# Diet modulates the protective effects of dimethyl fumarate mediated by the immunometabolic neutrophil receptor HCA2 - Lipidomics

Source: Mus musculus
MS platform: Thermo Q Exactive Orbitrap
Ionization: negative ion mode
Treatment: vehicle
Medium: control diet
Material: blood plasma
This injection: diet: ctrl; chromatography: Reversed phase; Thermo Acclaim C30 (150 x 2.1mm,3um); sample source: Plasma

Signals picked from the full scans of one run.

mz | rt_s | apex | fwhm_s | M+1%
808.426 | 375 | 7.4e4 | 13 | -
820.571 | 375 | 7.1e4 | 16 | -
1135.707 | 378 | 3.7e5 | 16 | 82
762.509 | 378 | 1.6e5 | 16 | -
672.450 | 378 | 1.4e5 | 11 | -
925.523 | 378 | 7.2e4 | 28 | -
896.547 | 378 | 6.5e4 | 11 | -
740.438 | 378 | 6.1e4 | 16 | -
607.463 | 378 | 4.4e4 | 16 | -
751.920 | 378 | 3.9e4 | 28 | -
1012.388 | 378 | 3.1e4 | 16 | -
750.536 | 380 | 2.3e5 | 16 | 51
2777.722 | 380 | 8.2e4 | 36 | -
687.507 | 380 | 7.2e4 | 30 | -
901.546 | 380 | 5.4e4 | 36 | -
607.422 | 383 | 4.2e5 | 11 | 36
2733.706 | 383 | 8.7e4 | 41 | 91
586.452 | 383 | 6.3e4 | 19 | -
2908.790 | 383 | 6.2e4 | 30 | 129
911.965 | 383 | 5.9e4 | 14 | -
1356.765 | 385 | 3.2e5 | 14 | -
1117.699 | 385 | 2.9e5 | 11 | 67
619.422 | 385 | 1.6e5 | 11 | -
1182.711 | 385 | 1.2e5 | 11 | -
1155.691 | 385 | 1.1e5 | 11 | -
782.499 | 385 | 6.1e4 | 14 | -
846.531 | 385 | 5.8e4 | 22 | -
496.949 | 385 | 5.1e4 | 55 | -
1133.695 | 388 | 5.5e5 | 14 | 85
616.462 | 388 | 5.3e5 | 16 | 40
738.509 | 388 | 1.7e5 | 19 | -
2189.400 | 388 | 9.3e4 | 16 | -
818.557 | 388 | 9.1e4 | 25 | -
735.531 | 388 | 8.5e4 | 11 | -
2776.722 | 388 | 7.9e4 | 38 | -
2820.742 | 388 | 6.9e4 | 30 | 130
738.890 | 388 | 4.8e4 | 60 | -
2688.669 | 388 | 4.7e4 | 52 | 159
768.900 | 388 | 3.6e4 | 36 | -
926.526 | 388 | 3.5e4 | 25 | -
497.167 | 388 | 3.4e4 | 27 | -
1265.981 | 388 | 2.9e4 | 19 | -
854.499 | 391 | 3.4e5 | 11 | -
1388.789 | 391 | 2.0e5 | 11 | -
642.440 | 391 | 1.7e5 | 11 | -
793.503 | 391 | 1.0e5 | 17 | 49
846.402 | 391 | 9.3e4 | 9 | -
876.481 | 391 | 8.6e4 | 11 | -
2778.727 | 391 | 7.3e4 | 33 | 104
778.415 | 391 | 7.1e4 | 14 | -
710.427 | 391 | 7.0e4 | 11 | -
538.403 | 391 | 5.9e4 | 17 | -
577.450 | 391 | 5.7e4 | 9 | -
659.430 | 391 | 5.4e4 | 17 | -
2232.429 | 391 | 5.3e4 | 22 | -
466.939 | 391 | 3.6e4 | 41 | -
714.845 | 391 | 3.4e4 | 27 | -
872.546 | 394 | 3.5e5 | 17 | 41
772.514 | 394 | 4.2e4 | 30 | -
940.534 | 394 | 4.2e4 | 20 | -
731.536 | 394 | 3.1e4 | 17 | -
769.552 | 394 | 3.1e4 | 22 | -
2145.377 | 397 | 6.5e4 | 22 | -
2645.651 | 397 | 5.5e4 | 30 | 109
700.912 | 397 | 4.1e4 | 60 | -
1470.812 | 399 | 4.6e5 | 11 | 71
761.546 | 399 | 4.1e5 | 14 | 47
638.441 | 399 | 1.6e5 | 19 | 26
762.509 | 399 | 1.5e5 | 17 | 53
701.525 | 399 | 1.4e5 | 11 | 47
829.534 | 399 | 1.1e5 | 14 | 41
578.420 | 399 | 1.0e5 | 17 | -
670.902 | 399 | 4.3e4 | 60 | -
636.462 | 399 | 4.2e4 | 11 | -
686.466 | 402 | 1.1e5 | 16 | -
769.503 | 402 | 9.8e4 | 21 | 66
520.377 | 402 | 8.5e4 | 11 | -
1539.804 | 402 | 8.1e4 | 11 | -
2100.352 | 402 | 6.9e4 | 17 | 80
1305.755 | 405 | 1.7e5 | 11 | 71
550.425 | 405 | 8.5e4 | 16 | -
610.446 | 405 | 6.9e4 | 13 | -
990.550 | 405 | 6.0e4 | 11 | -
1259.747 | 405 | 5.8e4 | 11 | -
784.494 | 405 | 4.8e4 | 11 | -
715.538 | 405 | 4.4e4 | 11 | -
646.857 | 405 | 4.3e4 | 46 | -
1373.743 | 405 | 4.0e4 | 11 | -
557.458 | 405 | 3.6e4 | 19 | -
830.499 | 408 | 4.4e5 | 13 | -
831.504 | 408 | 4.1e5 | 16 | 45
922.562 | 408 | 2.9e5 | 13 | 72
901.547 | 408 | 1.3e5 | 13 | 72
920.470 | 408 | 6.8e4 | 11 | -
845.582 | 408 | 6.1e4 | 13 | -
2056.324 | 408 | 4.3e4 | 16 | 146
665.464 | 410 | 1.5e5 | 11 | -
846.587 | 410 | 9.7e4 | 16 | 43
852.480 | 410 | 8.5e4 | 19 | 59
2013.305 | 410 | 7.2e4 | 13 | -
2411.551 | 410 | 6.2e4 | 10 | -
706.431 | 410 | 4.8e4 | 11 | -
621.438 | 413 | 7.6e5 | 11 | 44
522.393 | 413 | 1.4e5 | 11 | -
800.537 | 413 | 7.1e4 | 13 | -
659.514 | 415 | 4.7e5 | 14 | 60
604.462 | 415 | 2.2e5 | 16 | -
991.484 | 415 | 1.5e5 | 14 | -
586.452 | 415 | 1.0e5 | 8 | -
855.504 | 418 | 6.3e5 | 14 | 54
832.540 | 418 | 2.6e5 | 11 | -
1516.840 | 418 | 2.0e5 | 11 | -
787.523 | 418 | 1.9e5 | 14 | -
923.497 | 418 | 1.6e5 | 14 | 56
817.544 | 418 | 6.3e4 | 11 | -
892.533 | 421 | 6.9e5 | 15 | 54
1227.747 | 421 | 5.7e5 | 8 | 60
960.520 | 421 | 4.9e5 | 15 | 59
1028.508 | 421 | 3.8e5 | 15 | -
738.508 | 421 | 3.5e5 | 34 | 54
806.498 | 421 | 2.5e5 | 11 | -
1096.493 | 421 | 2.4e5 | 11 | -
868.571 | 421 | 2.0e5 | 18 | -
1164.481 | 421 | 1.9e5 | 18 | -
1506.753 | 424 | 6.6e5 | 12 | -
966.548 | 424 | 5.4e5 | 15 | 55
1254.767 | 424 | 4.3e5 | 12 | 59
1120.494 | 424 | 3.8e5 | 23 | 42
1034.535 | 424 | 3.5e5 | 12 | 44
838.539 | 424 | 3.5e5 | 9 | -
1574.743 | 424 | 2.8e5 | 12 | -
820.568 | 424 | 2.3e5 | 20 | -
749.545 | 427 | 5.4e5 | 12 | 54
984.520 | 427 | 5.0e5 | 20 | 64
689.524 | 427 | 2.1e5 | 12 | -
2279.464 | 427 | 1.4e5 | 26 | -
844.570 | 427 | 8.4e4 | 20 | -
949.513 | 430 | 7.7e5 | 15 | 42
1017.500 | 430 | 5.9e5 | 15 | 48
1052.507 | 430 | 4.3e5 | 18 | 63
1085.487 | 430 | 3.3e5 | 15 | 38
1153.474 | 430 | 2.8e5 | 12 | 41
1188.481 | 430 | 2.2e5 | 15 | 46
2234.439 | 430 | 1.5e5 | 15 | 119
1256.468 | 430 | 1.1e5 | 29 | -
759.566 | 430 | 1.1e5 | 12 | -
1167.701 | 433 | 7.8e5 | 9 | 57
1472.826 | 433 | 6.0e5 | 15 | 59
794.497 | 433 | 2.9e5 | 15 | -
844.512 | 433 | 2.8e5 | 12 | 43
1542.817 | 433 | 1.3e5 | 11 | -
866.517 | 436 | 1.5e5 | 11 | -
630.477 | 439 | 2.7e5 | 11 | -
1396.795 | 439 | 1.7e5 | 14 | 98
2191.414 | 439 | 1.6e5 | 14 | 73
819.502 | 439 | 1.4e5 | 17 | -
869.521 | 439 | 1.2e5 | 11 | 48
934.507 | 439 | 1.1e5 | 11 | -
588.898 | 439 | 5.5e4 | 23 | -
2146.386 | 441 | 1.8e5 | 20 | 121
873.671 | 441 | 1.2e5 | 15 | -
1070.486 | 441 | 7.6e4 | 17 | -
592.435 | 444 | 6.2e5 | 14 | 39
818.556 | 444 | 4.7e5 | 17 | -
1146.511 | 444 | 4.1e5 | 17 | 67
1214.497 | 444 | 3.2e5 | 17 | 55
1282.483 | 444 | 1.8e5 | 17 | 72
828.479 | 444 | 1.5e5 | 12 | -
864.532 | 444 | 1.5e5 | 14 | 40
1740.064 | 444 | 1.4e5 | 12 | -
1350.469 | 444 | 1.3e5 | 12 | -
656.454 | 444 | 1.3e5 | 12 | -
918.588 | 444 | 1.2e5 | 12 | 74
888.577 | 444 | 1.1e5 | 14 | -
1000.506 | 444 | 1.0e5 | 12 | 52
889.580 | 444 | 1.0e5 | 12 | -
1858.065 | 444 | 1.0e5 | 15 | -
507.073 | 444 | 9.3e4 | 23 | -
362.166 | 444 | 9.2e4 | 35 | -
758.535 | 444 | 8.9e4 | 20 | -
1368.444 | 444 | 8.6e4 | 14 | -
1068.494 | 444 | 7.9e4 | 12 | -
933.524 | 444 | 6.0e4 | 20 | -
848.601 | 444 | 5.5e4 | 17 | -
615.945 | 444 | 3.7e4 | 20 | -
1028.506 | 447 | 6.1e5 | 17 | 51
1096.494 | 447 | 4.4e5 | 15 | 41
1164.480 | 447 | 2.5e5 | 17 | 59
1723.091 | 447 | 1.8e5 | 15 | -
786.530 | 447 | 1.7e5 | 12 | -
1232.470 | 447 | 1.3e5 | 12 | -
1654.104 | 447 | 1.3e5 | 25 | -
1300.457 | 447 | 1.1e5 | 14 | -
711.544 | 447 | 1.1e5 | 17 | -
869.575 | 447 | 9.6e4 | 12 | -
895.541 | 447 | 8.9e4 | 23 | -
770.499 | 447 | 8.4e4 | 12 | -
714.508 | 450 | 7.2e5 | 17 | 41
901.543 | 450 | 4.9e5 | 14 | 56
842.516 | 450 | 4.3e5 | 14 | 50
771.566 | 450 | 3.5e5 | 17 | 41
950.509 | 450 | 3.3e5 | 15 | -
820.513 | 450 | 3.2e5 | 14 | 38
910.503 | 450 | 3.0e5 | 12 | 51
978.490 | 450 | 1.8e5 | 12 | 63
2102.359 | 450 | 1.5e5 | 20 | 147
1046.478 | 450 | 1.4e5 | 12 | -
1154.464 | 450 | 9.6e4 | 12 | -
871.589 | 450 | 8.9e4 | 17 | -
795.517 | 450 | 6.0e4 | 17 | -
1472.825 | 453 | 4.9e5 | 12 | 96
2058.336 | 453 | 1.8e5 | 20 | 118
632.493 | 456 | 6.8e5 | 11 | 40
1208.467 | 456 | 2.3e5 | 11 | -
2014.315 | 456 | 1.7e5 | 20 | 127
907.534 | 458 | 6.6e5 | 11 | -
1271.746 | 458 | 5.9e5 | 11 | 82
1072.493 | 458 | 5.3e5 | 15 | 73
1693.067 | 458 | 4.5e5 | 12 | -
1760.052 | 458 | 3.5e5 | 12 | -
1140.479 | 458 | 3.2e5 | 15 | 63
705.554 | 458 | 2.5e5 | 11 | -
1828.040 | 458 | 2.3e5 | 11 | -
794.497 | 458 | 1.6e5 | 18 | -
904.532 | 458 | 1.5e5 | 11 | -
900.575 | 461 | 5.8e5 | 18 | 51
1556.088 | 461 | 5.4e5 | 12 | 131
1810.068 | 461 | 4.9e5 | 19 | 99
1624.075 | 461 | 4.6e5 | 18 | 112
844.570 | 461 | 3.6e5 | 18 | 57
1879.060 | 461 | 3.1e5 | 12 | -
405.189 | 461 | 2.2e5 | 49 | -
1717.068 | 461 | 1.5e5 | 11 | -
1742.068 | 464 | 7.5e5 | 30 | 93
1122.509 | 464 | 5.3e5 | 15 | -
864.573 | 464 | 5.0e5 | 16 | 42
894.586 | 464 | 4.6e5 | 15 | 59
796.512 | 464 | 4.1e5 | 16 | 76
1190.496 | 464 | 3.7e5 | 12 | 42
1792.093 | 464 | 3.7e5 | 15 | -
1860.078 | 464 | 3.3e5 | 10 | -
840.530 | 464 | 3.3e5 | 13 | 51
771.518 | 464 | 2.0e5 | 22 | -
807.501 | 464 | 2.0e5 | 22 | 69
867.549 | 464 | 1.7e5 | 10 | -
1971.287 | 464 | 1.6e5 | 18 | 79
2499.598 | 464 | 1.6e5 | 19 | -
2634.582 | 464 | 1.4e5 | 19 | -
912.558 | 464 | 1.4e5 | 15 | -
1045.495 | 464 | 1.1e5 | 15 | -
1581.090 | 468 | 4.4e5 | 19 | -
1631.105 | 468 | 4.4e5 | 14 | 87
1699.098 | 468 | 3.5e5 | 13 | 105
1648.076 | 468 | 2.3e5 | 18 | -
1605.092 | 468 | 2.0e5 | 18 | -
1927.263 | 468 | 1.8e5 | 19 | -
1740.029 | 471 | 7.0e5 | 9 | -
1732.068 | 471 | 6.7e5 | 16 | -
1808.019 | 471 | 5.8e5 | 12 | -
1681.047 | 471 | 5.1e5 | 9 | -
703.539 | 471 | 4.9e5 | 12 | -
1129.469 | 471 | 4.4e5 | 9 | -
1800.055 | 471 | 3.6e5 | 16 | 159
915.477 | 471 | 3.1e5 | 15 | -
1007.510 | 471 | 2.6e5 | 11 | -
942.495 | 471 | 2.2e5 | 15 | -
939.523 | 471 | 1.5e5 | 19 | -
718.481 | 475 | 4.5e5 | 12 | -
2420.622 | 475 | 4.1e5 | 15 | -
2498.599 | 475 | 3.5e5 | 12 | -
1843.039 | 475 | 3.5e5 | 15 | 107
2520.571 | 475 | 3.4e5 | 15 | 75
602.481 | 475 | 3.1e5 | 12 | -
2556.589 | 475 | 2.8e5 | 12 | -
2488.611 | 475 | 2.8e5 | 12 | -
2625.580 | 475 | 2.1e5 | 15 | -
1880.064 | 475 | 2.0e5 | 33 | 116
847.597 | 478 | 5.5e5 | 15 | -
1812.078 | 478 | 5.1e5 | 28 | 58
816.531 | 478 | 5.0e5 | 11 | 55
712.492 | 478 | 3.3e5 | 11 | 54
1765.038 | 478 | 3.1e5 | 12 | -
843.549 | 478 | 2.4e5 | 11 | -
938.574 | 478 | 1.6e5 | 21 | -
1786.065 | 478 | 1.6e5 | 38 | -
344.997 | 478 | 1.2e5 | 33 | -
1193.542 | 478 | 1.1e5 | 18 | -
1019.509 | 480 | 7.2e5 | 15 | 50
840.573 | 480 | 6.7e5 | 22 | 59
870.585 | 480 | 6.4e5 | 21 | 64
1582.102 | 480 | 5.6e5 | 21 | 106
826.641 | 480 | 4.9e5 | 11 | -
1098.508 | 480 | 4.7e5 | 21 | 59
1650.090 | 480 | 4.3e5 | 31 | 105
1719.075 | 480 | 3.4e5 | 15 | 76
1768.083 | 480 | 3.2e5 | 18 | 101
1869.053 | 480 | 2.5e5 | 21 | 102
1595.106 | 480 | 1.9e5 | 12 | -
1804.067 | 480 | 1.9e5 | 9 | -
1912.020 | 480 | 1.6e5 | 15 | -
1683.063 | 483 | 5.6e5 | 24 | 82
1751.053 | 483 | 3.7e5 | 24 | 68
1087.496 | 483 | 3.4e5 | 18 | 57
752.521 | 483 | 3.2e5 | 9 | -
1166.497 | 483 | 2.6e5 | 18 | -
1589.063 | 483 | 2.2e5 | 12 | 67
1819.044 | 483 | 2.1e5 | 15 | 120
1887.023 | 483 | 2.0e5 | 9 | 91
1741.031 | 483 | 1.7e5 | 15 | -
1155.482 | 483 | 1.7e5 | 15 | -
716.567 | 486 | 6.9e5 | 12 | -
1037.480 | 486 | 5.6e5 | 12 | 63
1105.467 | 486 | 4.5e5 | 12 | 25
1787.067 | 486 | 1.6e5 | 22 | -
976.549 | 486 | 1.5e5 | 15 | -
1044.537 | 486 | 1.1e5 | 13 | -
778.539 | 489 | 2.2e5 | 13 | -
1543.830 | 489 | 1.7e5 | 11 | -
1670.055 | 489 | 1.2e5 | 13 | -
945.566 | 489 | 1.1e5 | 11 | -
1012.549 | 489 | 1.0e5 | 13 | -
956.487 | 493 | 5.4e5 | 10 | -
995.509 | 493 | 4.7e5 | 13 | 65
909.550 | 493 | 2.7e5 | 11 | 56
804.518 | 493 | 2.5e5 | 16 | 67
906.547 | 493 | 2.0e5 | 13 | -
1064.501 | 493 | 1.6e5 | 11 | -
1602.072 | 493 | 1.6e5 | 11 | -
1004.506 | 495 | 6.2e5 | 13 | 45
1072.494 | 495 | 3.7e5 | 10 | 57
860.579 | 495 | 3.0e5 | 13 | -
784.549 | 495 | 1.8e5 | 10 | -
808.512 | 495 | 1.8e5 | 13 | -
1557.089 | 495 | 1.5e5 | 16 | -
758.533 | 495 | 1.5e5 | 10 | -
1171.744 | 497 | 4.1e5 | 13 | -
1140.482 | 497 | 2.5e5 | 10 | -
1544.086 | 497 | 2.2e5 | 10 | -
902.591 | 497 | 1.6e5 | 10 | -
1694.059 | 497 | 1.3e5 | 16 | -
845.573 | 497 | 1.0e5 | 10 | -
1674.095 | 500 | 5.0e5 | 8 | -
1620.118 | 503 | 6.4e5 | 18 | -
1632.116 | 503 | 6.0e5 | 24 | 98
932.563 | 503 | 5.1e5 | 17 | -
867.548 | 503 | 4.7e5 | 20 | -
1594.102 | 503 | 4.3e5 | 15 | 115
2439.673 | 503 | 4.3e5 | 14 | -
602.483 | 506 | 6.7e5 | 11 | -
762.583 | 506 | 5.6e5 | 7 | -
791.483 | 506 | 4.9e5 | 14 | 47
2494.644 | 506 | 3.2e5 | 14 | 171
1149.555 | 506 | 2.4e5 | 17 | -
761.583 | 508 | 6.6e5 | 11 | -
714.553 | 508 | 6.1e5 | 11 | -
760.557 | 508 | 5.0e5 | 11 | -
688.494 | 508 | 4.1e5 | 11 | -
2324.679 | 508 | 3.9e5 | 11 | -
2597.639 | 508 | 3.8e5 | 17 | 122
1518.120 | 508 | 3.4e5 | 11 | -
1665.096 | 508 | 2.7e5 | 26 | -
791.586 | 508 | 2.3e5 | 14 | -
1689.101 | 510 | 5.4e5 | 27 | 112
2384.691 | 510 | 3.4e5 | 12 | 176
820.571 | 510 | 3.3e5 | 12 | 58
890.591 | 514 | 6.2e5 | 12 | 50
1819.106 | 514 | 5.3e5 | 12 | -
690.507 | 514 | 4.9e5 | 10 | -
920.604 | 514 | 3.8e5 | 17 | -
2453.673 | 514 | 3.5e5 | 15 | -
951.524 | 517 | 1.7e5 | 18 | -
1520.273 | 520 | 5.7e5 | 12 | -
721.608 | 520 | 3.9e5 | 15 | -
796.654 | 520 | 3.3e5 | 12 | -
839.563 | 520 | 2.1e5 | 12 | -
1627.097 | 525 | 5.5e5 | 13 | -
1701.106 | 525 | 3.9e5 | 8 | -
2328.634 | 528 | 5.6e5 | 14 | -
2527.652 | 528 | 4.3e5 | 16 | -
2440.682 | 528 | 4.2e5 | 14 | -
1622.132 | 532 | 6.7e5 | 16 | -
746.513 | 532 | 5.8e5 | 14 | -
303.232 | 532 | 3.9e5 | 14 | -
265.748 | 532 | 3.2e5 | 14 | -
1526.121 | 535 | 4.7e5 | 22 | -
2551.656 | 535 | 2.6e5 | 16 | -
2410.660 | 542 | 6.0e5 | 19 | -
257.525 | 545 | 7.5e5 | 12 | -
1605.151 | 545 | 7.4e5 | 12 | -
279.232 | 545 | 6.3e5 | 15 | -
948.492 | 545 | 5.9e5 | 8 | -
844.571 | 545 | 4.5e5 | 12 | -
1552.095 | 545 | 4.4e5 | 12 | -
884.564 | 545 | 4.3e5 | 20 | -
390.032 | 545 | 3.6e5 | 12 | -
671.466 | 545 | 3.3e5 | 12 | -
390.283 | 545 | 3.2e5 | 12 | -
257.629 | 545 | 2.7e5 | 12 | -
1550.093 | 547 | 5.7e5 | 26 | -
689.561 | 547 | 5.7e5 | 16 | -
